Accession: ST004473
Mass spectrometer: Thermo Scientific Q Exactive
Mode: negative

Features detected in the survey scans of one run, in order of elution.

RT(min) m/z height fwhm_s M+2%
4.34 86.025 1.0e5 72 -
4.34 169.007 9.9e4 56 -
4.34 167.066 7.0e4 62 -
4.34 156.001 6.1e4 46 -
4.34 78.986 5.3e4 10 -
4.34 80.965 4.4e4 137 -
4.34 131.071 4.2e4 56 -
4.36 219.176 3.6e5 101 -
4.36 198.935 9.7e4 56 -
4.36 220.971 4.4e4 49 -
4.36 237.003 4.2e4 101 -
4.46 172.088 1.7e5 41 -
4.46 216.078 1.3e5 40 -
4.46 130.060 4.1e4 32 -
4.49 222.010 1.2e5 65 -
4.49 220.179 5.3e4 77 -
4.53 124.052 2.0e5 10 -
4.61 205.062 4.1e5 7 -
4.61 148.040 3.5e5 119 -
4.61 187.051 9.9e4 12 -
4.61 241.039 6.7e4 9 -
4.63 118.970 3.7e4 109 -
4.76 109.041 1.8e5 46 -
4.85 343.499 3.8e4 35 -
4.88 158.046 2.4e5 12 -
4.95 335.125 1.8e5 22 -
4.95 184.062 1.0e5 25 -
4.95 305.115 4.9e4 21 -
4.98 371.102 9.3e4 23 -
5.05 514.284 3.8e4 59 -
5.12 179.038 1.2e5 6 -
5.20 158.127 4.8e4 37 -
5.29 367.244 3.8e4 70 -
5.34 918.509 3.6e4 23 -
5.39 916.512 4.7e4 35 -
5.42 945.344 4.6e4 26 -
5.42 676.001 4.2e4 41 -
5.49 173.004 1.2e5 12 -
5.49 768.001 5.9e4 19 -
5.54 593.501 5.3e4 73 -
5.54 758.502 5.0e4 68 -
5.56 301.108 7.8e4 31 -
5.56 837.673 4.2e4 26 -
5.68 755.506 4.7e4 55 -
5.68 891.008 3.7e4 29 -
5.73 373.099 3.8e4 6 -
5.76 335.125 1.7e5 29 -
5.76 800.007 4.1e4 39 -
5.78 371.102 8.9e4 31 -
5.78 620.003 5.8e4 77 -
5.78 499.324 5.3e4 16 -
5.78 607.660 4.6e4 12 -
5.81 333.110 4.2e4 41 -
5.81 942.680 3.7e4 26 -
5.83 70.927 6.0e4 45 -
5.83 142.918 6.0e4 45 -
5.83 140.922 5.9e4 45 -
5.83 799.342 3.7e4 32 -
5.88 393.278 1.0e5 123 -
5.88 705.498 3.9e4 25 -
5.93 467.982 3.7e4 14 -
5.95 918.510 5.4e4 20 -
5.95 980.679 4.9e4 39 -
5.97 106.041 2.5e5 10 -
5.97 622.664 5.9e4 19 -
5.97 728.671 5.0e4 9 -
5.97 728.006 4.6e4 13 -
5.97 929.006 4.5e4 33 -
6.00 703.501 5.6e4 73 -
6.02 947.007 5.3e4 73 -
6.02 696.999 4.1e4 16 -
6.02 978.014 4.0e4 22 -
6.05 639.002 4.3e4 19 -
6.05 463.488 3.8e4 41 -
6.07 282.252 4.2e4 14 -
6.10 925.011 4.6e4 22 -
6.12 447.985 4.9e4 29 -
6.14 890.011 5.0e4 19 -
6.14 511.999 3.7e4 14 -
6.17 819.672 6.5e4 23 -
6.17 676.002 4.5e4 25 -
6.17 567.000 4.0e4 35 -
6.21 205.039 6.0e4 26 -
6.21 732.665 5.8e4 39 -
6.21 948.006 4.4e4 17 -
6.24 355.485 4.5e4 58 -
6.24 755.506 3.9e4 9 -
6.24 946.674 3.8e4 38 -
6.26 168.136 8.7e4 27 -
6.26 728.006 4.8e4 13 -
6.26 982.009 4.4e4 10 -
6.26 589.992 4.2e4 7 -
6.26 784.671 4.0e4 13 -
6.29 243.082 1.5e5 65 -
6.29 143.028 7.3e4 17 -
6.29 141.030 6.9e4 17 -
6.29 931.259 5.7e4 11 -
6.31 227.087 8.2e4 20 -
6.31 928.341 6.2e4 13 -
6.31 820.339 5.8e4 29 -
6.31 121.053 5.0e4 24 -
6.31 748.337 4.7e4 17 -
6.31 395.275 4.2e4 22 -
6.33 876.004 7.6e4 14 -
6.33 677.999 6.6e4 46 -
6.33 691.340 5.1e4 37 -
6.33 732.998 4.3e4 13 -
6.33 169.064 3.6e4 11 -
6.36 108.046 1.5e5 43 -
6.36 593.501 5.6e4 23 -
6.36 323.011 5.5e4 42 -
6.36 139.059 4.1e4 19 -
6.38 978.015 5.2e4 13 -
6.41 167.997 9.0e4 46 -
6.41 161.047 7.9e4 23 -
6.41 981.343 6.8e4 26 -
6.41 768.667 6.2e4 63 -
6.41 207.044 5.8e4 32 -
6.41 358.480 3.7e4 20 -
6.43 122.061 4.0e5 47 -
6.43 372.304 7.4e4 120 -
6.43 747.670 4.5e4 20 -
6.45 977.349 5.1e4 9 -
6.45 787.666 5.1e4 6 -
6.45 644.327 4.5e4 13 -
6.45 749.001 4.3e4 34 -
6.45 273.484 4.2e4 10 -
6.45 389.291 3.8e4 13 -
6.48 221.041 7.6e4 49 -
6.48 837.674 6.1e4 33 -
6.48 89.043 5.2e4 44 -
6.48 194.065 5.0e4 65 -
6.48 552.327 4.8e4 13 -
6.48 89.997 3.9e4 63 -
6.48 150.115 3.7e4 19 -
6.50 118.041 3.3e5 52 -
6.50 187.039 6.3e4 52 -
6.50 167.054 6.1e4 34 -
6.50 179.094 5.5e4 20 -
6.50 390.987 5.5e4 14 -
6.53 817.676 4.3e4 10 -
6.57 183.061 2.7e5 54 -
6.57 215.071 1.1e5 17 -
6.57 892.008 5.3e4 9 -
6.57 904.758 4.6e4 14 -
6.57 946.675 4.6e4 9 -
6.57 840.503 4.5e4 16 -
6.57 137.024 3.7e4 14 -
6.60 732.665 7.8e4 34 -
6.60 728.671 5.8e4 40 -
6.60 202.058 5.0e4 13 -
6.62 106.041 3.1e5 10 -
6.62 203.052 1.9e5 20 -
6.62 821.004 8.1e4 37 -
6.62 758.501 6.0e4 20 -
6.62 757.504 5.5e4 115 -
6.62 818.341 4.9e4 14 -
6.64 819.007 7.2e4 31 -
6.64 218.934 5.8e4 44 -
6.64 330.476 5.1e4 14 -
6.64 224.008 4.3e4 16 -
6.64 620.002 4.3e4 13 -
6.67 660.663 1.4e5 16 -
6.67 567.998 9.3e4 73 -
6.67 942.681 5.4e4 43 -
6.67 251.115 5.3e4 20 -
6.67 693.669 5.0e4 10 -
6.69 165.078 3.0e5 23 -
6.69 293.176 1.3e5 50 -
6.69 644.326 5.3e4 14 -
6.72 137.083 1.2e5 21 -
6.72 498.658 8.0e4 36 -
6.72 478.660 7.4e4 34 -
6.72 749.002 5.9e4 11 -
6.72 483.986 5.9e4 11 -
6.74 927.009 1.0e5 40 -
6.74 365.247 8.4e4 80 -
6.74 219.141 5.6e4 34 -
6.74 424.992 4.6e4 7 -
6.74 367.244 4.2e4 16 -
6.76 800.008 1.1e5 21 -
6.76 928.341 1.0e5 20 -
6.76 141.029 8.7e4 60 -
6.76 143.027 8.6e4 75 -
6.76 70.965 8.6e4 75 -
6.76 747.669 5.4e4 16 -
6.76 948.007 5.2e4 10 -
6.76 183.005 4.5e4 6 -
6.76 89.997 4.4e4 6 -
6.76 924.345 4.3e4 16 -
6.76 143.071 4.0e4 7 -
6.79 730.669 1.1e5 44 -
6.79 871.345 8.1e4 60 -
6.79 835.509 7.5e4 33 -
6.79 890.010 6.2e4 7 -
6.79 442.659 5.5e4 23 -
6.79 891.508 5.3e4 17 -
6.79 917.010 4.6e4 14 -
6.81 874.007 1.3e5 34 -
6.81 221.053 4.2e4 16 -
6.84 658.001 1.7e5 29 -
6.84 659.332 1.6e5 51 -
6.84 836.507 1.3e5 17 -
6.84 818.341 6.6e4 6 -
6.84 805.333 5.4e4 16 -
6.86 767.336 1.4e5 19 -
6.86 732.999 7.6e4 16 -
6.86 607.659 7.1e4 63 -
6.86 699.327 4.9e4 34 -
6.88 766.004 1.5e5 54 -
6.88 875.338 9.3e4 33 -
6.88 497.992 8.9e4 13 -
6.88 243.028 5.5e4 14 -
6.91 241.031 1.8e5 16 -
6.91 464.321 1.6e5 31 -
6.93 588.661 1.2e5 20 -
6.93 252.055 6.8e4 7 -
6.95 444.656 4.3e5 17 -
6.95 551.994 3.0e5 57 -
6.95 802.006 2.0e5 30 -
6.95 329.982 1.4e5 23 -
6.95 589.327 1.1e5 19 -
6.95 147.066 1.0e5 60 -
6.95 917.511 9.9e4 34 -
6.95 330.980 9.5e4 14 -
6.95 623.330 9.2e4 39 -
6.95 392.984 8.5e4 31 -
6.95 841.335 7.8e4 30 -
6.95 691.339 7.6e4 19 -
6.95 534.992 7.2e4 33 -
6.95 729.004 7.1e4 17 -
6.95 194.066 7.0e4 23 -
6.98 276.480 4.2e5 13 -
6.98 496.994 3.7e5 27 -
6.98 623.997 3.3e5 41 -
6.98 492.487 3.2e5 39 -
6.98 352.989 3.2e5 50 -
6.98 551.328 2.9e5 23 -
6.98 597.495 2.8e5 16 -
6.98 677.000 2.7e5 16 46
6.98 783.007 2.7e5 54 -
6.98 692.671 2.6e5 30 -
6.98 514.994 2.4e5 50 -
6.98 544.491 2.4e5 21 38
6.98 625.994 2.4e5 41 -
6.98 784.338 2.3e5 37 -
6.98 481.989 2.1e5 29 -
6.98 659.998 2.1e5 16 -
6.98 598.493 2.1e5 24 -
6.98 409.321 2.0e5 11 -
6.98 604.997 2.0e5 9 -
6.98 640.999 2.0e5 19 -
6.98 519.987 2.0e5 53 -
6.98 944.012 1.9e5 34 98
6.98 178.051 1.9e5 6 -
6.98 277.478 1.8e5 54 -
6.98 801.339 1.7e5 30 -
6.98 766.671 1.7e5 30 -
6.98 605.663 1.6e5 14 -
6.98 606.329 1.5e5 21 -
6.98 386.480 1.5e5 16 -
6.98 514.661 1.5e5 27 -
6.98 594.499 1.4e5 72 -
6.98 587.995 1.4e5 10 -
6.98 692.005 1.4e5 26 -
6.98 837.507 1.4e5 24 50
6.98 676.335 1.4e5 20 -
6.98 661.329 1.4e5 16 -
6.98 765.339 1.4e5 31 -
6.98 834.012 1.3e5 40 -
6.98 800.674 1.3e5 39 -
6.98 731.334 1.3e5 33 -
6.98 781.675 1.2e5 23 -
6.98 661.994 1.2e5 14 -
6.98 698.662 1.1e5 51 -
6.98 391.653 1.1e5 24 -
6.98 834.677 1.1e5 40 -
6.98 678.332 1.1e5 20 -
6.98 926.345 1.1e5 9 -
6.98 804.002 1.0e5 17 -
6.98 502.319 1.0e5 11 -
6.98 925.677 1.0e5 21 -
6.98 944.512 1.0e5 9 -
6.98 840.669 1.0e5 49 -
6.98 392.319 9.8e4 20 -
6.98 819.673 9.4e4 10 -
6.98 981.345 9.3e4 21 -
6.98 799.342 9.2e4 14 -
6.98 728.006 9.1e4 34 -
6.98 748.336 8.4e4 16 -
6.98 540.497 7.8e4 56 -
6.98 143.970 7.3e4 61 -
6.98 945.510 6.8e4 49 -
6.98 495.662 6.7e4 33 -
6.98 943.346 6.6e4 54 -
6.98 273.484 6.5e4 26 -
6.98 533.660 6.4e4 6 -
6.98 639.002 6.4e4 46 -
6.98 915.513 5.7e4 7 -
7.00 428.320 4.3e5 23 -
7.00 427.654 4.2e5 23 -
7.00 838.672 4.1e5 10 -
7.00 426.988 4.1e5 19 -
7.00 552.659 3.7e5 33 -
7.00 146.967 3.5e5 50 -
7.00 275.481 3.4e5 14 -
7.00 445.988 3.3e5 31 -
7.00 836.675 3.3e5 30 -
7.00 480.657 3.1e5 16 -
7.00 516.658 3.1e5 49 -
7.00 487.494 3.0e5 21 -
7.00 596.496 3.0e5 61 -
7.00 513.996 2.9e5 27 -
7.00 385.482 2.9e5 44 -
7.00 543.492 2.8e5 14 -
7.00 622.998 2.7e5 23 -
7.00 622.000 2.7e5 10 -
7.00 426.323 2.7e5 33 -
7.00 428.986 2.7e5 11 -
7.00 481.323 2.6e5 39 -
7.00 300.984 2.5e5 11 -
7.00 785.669 2.5e5 19 -
7.00 172.098 2.5e5 14 -
7.00 274.483 2.4e5 19 -
7.00 446.653 2.4e5 36 -
7.00 624.995 2.4e5 11 -
7.00 443.990 2.3e5 31 -
7.00 570.993 2.3e5 11 -
7.00 568.996 2.2e5 21 -
7.00 553.991 2.0e5 40 -
7.00 443.325 2.0e5 7 -
7.00 439.483 2.0e5 24 -
7.00 458.996 1.9e5 57 -
7.00 463.655 1.9e5 20 -
7.00 406.991 1.9e5 50 -
7.00 541.496 1.9e5 13 -
7.00 479.992 1.8e5 23 -
7.00 307.974 1.8e5 20 -
7.00 429.651 1.8e5 26 -
7.00 697.996 1.8e5 10 -
7.00 802.670 1.7e5 24 -
7.00 640.333 1.6e5 26 -
7.00 462.324 1.6e5 33 -
7.00 333.477 1.6e5 11 -
7.00 554.657 1.6e5 23 -
7.00 518.655 1.5e5 41 -
7.00 360.977 1.5e5 27 -
7.00 803.337 1.5e5 18 -
7.00 408.655 1.5e5 16 -
7.00 599.492 1.4e5 30 -
7.00 872.010 1.4e5 43 -
7.00 606.994 1.4e5 9 -
7.00 459.994 1.4e5 33 -
7.00 425.657 1.3e5 19 -
7.00 461.658 1.3e5 24 -
7.00 842.000 1.3e5 10 -
7.00 587.329 1.2e5 29 -
7.00 278.477 1.2e5 18 -
7.00 549.996 1.2e5 17 -
7.00 944.678 1.1e5 21 -
7.00 768.002 1.1e5 34 -
7.00 657.335 1.1e5 14 -
7.00 411.318 1.0e5 21 -
7.00 356.483 1.0e5 29 -
7.00 942.015 9.9e4 44 -
7.00 447.985 9.7e4 34 -
7.00 604.331 9.6e4 7 -
7.00 141.973 9.6e4 26 -
7.00 978.681 9.5e4 21 -
7.00 838.340 9.4e4 34 -
7.00 468.980 9.3e4 29 -
7.00 870.678 9.0e4 23 -
7.00 355.485 8.7e4 14 -
7.00 892.006 8.4e4 19 -
7.00 925.012 8.3e4 43 -
7.00 254.971 8.1e4 29 -
7.00 916.512 7.8e4 26 -
7.00 194.976 7.6e4 64 -
7.00 357.482 7.4e4 47 -
7.00 201.967 7.3e4 56 -
7.00 593.500 7.2e4 24 -
7.00 478.660 7.1e4 10 -
7.00 622.665 6.8e4 43 -
7.00 978.015 6.5e4 27 -
7.02 445.322 4.3e5 33 -
7.02 466.984 3.9e5 50 -
7.02 434.491 3.2e5 43 -
7.02 785.004 3.1e5 17 41
7.02 438.485 3.1e5 53 -
7.02 542.494 2.9e5 17 -
7.02 380.489 2.9e5 24 -
7.02 553.325 2.8e5 54 -
7.02 783.672 2.7e5 41 -
7.02 595.498 2.5e5 17 -
7.02 304.978 2.4e5 10 -
7.02 873.341 2.4e5 10 -
7.02 359.979 2.3e5 21 -
7.02 326.488 2.2e5 21 -
7.02 550.663 2.2e5 16 -
7.02 641.664 2.1e5 10 -
